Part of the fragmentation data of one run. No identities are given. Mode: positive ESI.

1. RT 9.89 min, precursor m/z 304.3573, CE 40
strong (>30%): 300.940 300.982

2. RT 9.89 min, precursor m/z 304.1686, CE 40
strong (>30%): 214.266
medium (5-30%): 300.967

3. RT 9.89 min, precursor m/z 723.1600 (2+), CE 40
strong (>30%): 169.622 301.253 441.888
medium (5-30%): 146.981 160.617 176.629 178.627 213.565 213.591 300.969 301.755 442.390 599.501
weak (<5%): 161.118 170.124 184.074 338.238 441.818 442.889

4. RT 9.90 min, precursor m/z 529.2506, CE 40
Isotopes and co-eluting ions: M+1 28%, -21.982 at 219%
strong (>30%): 198.974 437.203 529.250
medium (5-30%): 124.937 461.203
weak (<5%): 216.984 438.206 511.239

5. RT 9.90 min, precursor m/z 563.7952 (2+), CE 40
strong (>30%): 282.279
medium (5-30%): 81.070 83.086 95.086 97.102 121.101 135.117 247.242 265.253 283.282
weak (<5%): 86.060 93.070 97.065 100.076 107.086 109.101 111.081 111.117 114.091 123.117 125.096 149.132 300.955

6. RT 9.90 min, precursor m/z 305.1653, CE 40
strong (>30%): 300.949
medium (5-30%): 66.001 85.007 300.991

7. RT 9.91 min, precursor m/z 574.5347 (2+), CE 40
strong (>30%): 293.264 302.269 433.899 434.401 574.537
medium (5-30%): 81.070 95.086 170.639 293.765 302.770 309.276 311.274 320.244 322.259 340.269 434.901 442.904 443.407
weak (<5%): 83.086 114.576 300.976 303.268 304.248 309.780 311.776 323.260 449.914 454.411

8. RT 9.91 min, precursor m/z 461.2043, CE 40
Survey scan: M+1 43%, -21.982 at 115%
strong (>30%): 461.203
medium (5-30%): 124.938
weak (<5%): 180.963 198.975 213.973 300.972

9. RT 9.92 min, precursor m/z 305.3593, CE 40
strong (>30%): 215.924 215.958 300.974
medium (5-30%): 131.078 131.168 190.847 215.987 216.250

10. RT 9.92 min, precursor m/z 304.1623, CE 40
strong (>30%): 215.951 215.986

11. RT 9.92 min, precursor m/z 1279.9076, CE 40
strong (>30%): 184.073
medium (5-30%): 104.107 125.000 496.339 758.568 784.582 1279.919
weak (<5%): 98.985 185.077 300.960 497.342 522.355 783.573

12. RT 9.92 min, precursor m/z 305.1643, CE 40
strong (>30%): 215.955 300.979
medium (5-30%): 60.046 215.922 215.986

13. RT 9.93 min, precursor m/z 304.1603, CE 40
strong (>30%): 215.954 215.990 300.967

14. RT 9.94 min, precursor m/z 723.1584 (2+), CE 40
strong (>30%): 169.622 301.253 441.889 442.390
medium (5-30%): 146.982 160.617 170.124 178.627 301.754 599.501
weak (<5%): 161.118 176.631 184.074 221.598 300.969 338.236

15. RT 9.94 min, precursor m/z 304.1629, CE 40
strong (>30%): 215.953 215.982 215.998 300.968

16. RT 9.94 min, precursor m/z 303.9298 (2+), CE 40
strong (>30%): 215.958 215.994 216.392 216.412 216.432

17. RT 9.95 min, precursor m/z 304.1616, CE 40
strong (>30%): 300.956

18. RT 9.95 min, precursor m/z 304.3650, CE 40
strong (>30%): 300.968

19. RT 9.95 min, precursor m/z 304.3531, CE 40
strong (>30%): 304.260
weak (<5%): 304.178 304.194 304.343

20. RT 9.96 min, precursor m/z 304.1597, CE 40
strong (>30%): 300.935 300.977

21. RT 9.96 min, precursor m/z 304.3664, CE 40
strong (>30%): 215.954 215.992

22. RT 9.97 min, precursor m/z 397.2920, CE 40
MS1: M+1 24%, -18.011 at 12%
strong (>30%): 397.292
medium (5-30%): 84.960 338.236 366.231
weak (<5%): 56.965 215.955 215.976 215.996 300.977 318.208 320.225 336.220

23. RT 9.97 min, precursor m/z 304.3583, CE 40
strong (>30%): 215.961 215.993 300.964

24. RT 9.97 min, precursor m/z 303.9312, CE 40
strong (>30%): 300.943 300.986

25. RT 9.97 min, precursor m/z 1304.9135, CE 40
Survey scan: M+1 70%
strong (>30%): 184.073
medium (5-30%): 104.107 125.000 185.077 522.355 523.357 782.568 783.572 1304.923
weak (<5%): 98.985 215.979 216.005 300.955 784.578

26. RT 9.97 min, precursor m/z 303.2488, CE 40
strong (>30%): 303.250
medium (5-30%): 73.100 76.062 76.067 78.961 170.124 172.121 215.955 215.990 259.782 300.978

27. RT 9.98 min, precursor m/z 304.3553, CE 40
strong (>30%): 215.969 300.972

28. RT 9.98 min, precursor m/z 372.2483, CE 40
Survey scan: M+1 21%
strong (>30%): 90.977 304.261
medium (5-30%): 214.928
weak (<5%): 73.047 215.937 215.957 215.978 300.970 305.264

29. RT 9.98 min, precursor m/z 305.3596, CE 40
strong (>30%): 215.931 215.964 215.984 300.961

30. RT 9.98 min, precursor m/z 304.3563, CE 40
strong (>30%): 216.451 300.958

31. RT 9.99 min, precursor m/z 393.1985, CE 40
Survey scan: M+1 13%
strong (>30%): 325.211
medium (5-30%): 90.977 326.215

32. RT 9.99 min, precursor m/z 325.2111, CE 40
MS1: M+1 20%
strong (>30%): 325.211
weak (<5%): 213.575 300.972

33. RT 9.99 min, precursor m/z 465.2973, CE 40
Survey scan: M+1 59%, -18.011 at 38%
strong (>30%): 465.295
weak (<5%): 81.070 184.888 192.039 300.950 319.192 325.755 337.205 405.273 419.289 433.349 437.300 447.286 451.185

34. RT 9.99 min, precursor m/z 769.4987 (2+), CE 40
strong (>30%): 195.003 769.494
medium (5-30%): 215.198 575.500 597.485
weak (<5%): 109.101 176.992 300.957 457.230 710.474

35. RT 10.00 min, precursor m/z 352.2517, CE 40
strong (>30%): 320.196 338.207 338.240
medium (5-30%): 56.966 319.193 321.198 336.221
weak (<5%): 71.953 97.968 109.992 110.976 128.002 128.986 215.907 318.213 337.203 339.208 339.242

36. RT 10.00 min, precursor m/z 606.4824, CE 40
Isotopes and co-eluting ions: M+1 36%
strong (>30%): 325.211
medium (5-30%): 300.961 325.754 326.215
weak (<5%): 67.055 149.012 319.949 342.204

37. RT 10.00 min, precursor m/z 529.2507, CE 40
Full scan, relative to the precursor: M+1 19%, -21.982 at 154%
strong (>30%): 198.974 437.204 529.251
medium (5-30%): 124.938 325.211 438.208
weak (<5%): 90.977 393.199 461.188 511.241

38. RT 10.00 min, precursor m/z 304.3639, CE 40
strong (>30%): 215.941 215.975 300.981

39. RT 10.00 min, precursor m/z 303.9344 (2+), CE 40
strong (>30%): 300.949 300.989

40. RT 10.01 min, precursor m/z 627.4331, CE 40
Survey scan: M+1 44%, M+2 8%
strong (>30%): 325.211
medium (5-30%): 627.434
weak (<5%): 326.215

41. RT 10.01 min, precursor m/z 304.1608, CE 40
strong (>30%): 215.959 215.992 300.981

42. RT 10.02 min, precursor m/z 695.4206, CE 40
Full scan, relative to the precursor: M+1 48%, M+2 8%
strong (>30%): 325.211
medium (5-30%): 326.215 627.433
weak (<5%): 90.977 393.198

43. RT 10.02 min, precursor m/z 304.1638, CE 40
strong (>30%): 213.369
medium (5-30%): 300.952

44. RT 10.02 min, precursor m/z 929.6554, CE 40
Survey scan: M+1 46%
strong (>30%): 325.211 627.433
medium (5-30%): 929.657
weak (<5%): 326.215 628.440

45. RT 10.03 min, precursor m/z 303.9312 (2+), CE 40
strong (>30%): 215.976
medium (5-30%): 300.954

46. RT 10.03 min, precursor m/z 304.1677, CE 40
strong (>30%): 300.937 300.981

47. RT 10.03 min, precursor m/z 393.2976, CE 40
strong (>30%): 325.211
medium (5-30%): 90.977 326.215 393.297

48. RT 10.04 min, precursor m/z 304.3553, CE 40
strong (>30%): 304.260
weak (<5%): 304.177 304.327 304.342

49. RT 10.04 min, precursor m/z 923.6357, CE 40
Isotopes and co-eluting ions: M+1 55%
strong (>30%): 325.211 923.640
medium (5-30%): 621.416
weak (<5%): 65.078 173.028 300.944 301.001 325.256 622.424

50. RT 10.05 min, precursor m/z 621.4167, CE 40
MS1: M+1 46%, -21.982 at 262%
strong (>30%): 621.413
weak (<5%): 69.043 69.048 215.955 215.975 215.995 300.946 300.990

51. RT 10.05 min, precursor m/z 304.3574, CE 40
strong (>30%): 300.976
medium (5-30%): 117.962 287.181

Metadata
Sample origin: Triticum aestivum
Instrument: Thermo Q Exactive HF-X Orbitrap
Extract: 80% methanol
Method: positive polarity, C18
Strain: Zhoumai 22
Material: grain
This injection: chromatography: Reversed phase; Thermo Hypersil GOLD C18 (100 x 2.1mm, 1.9um); sample source: wheat grains
Title: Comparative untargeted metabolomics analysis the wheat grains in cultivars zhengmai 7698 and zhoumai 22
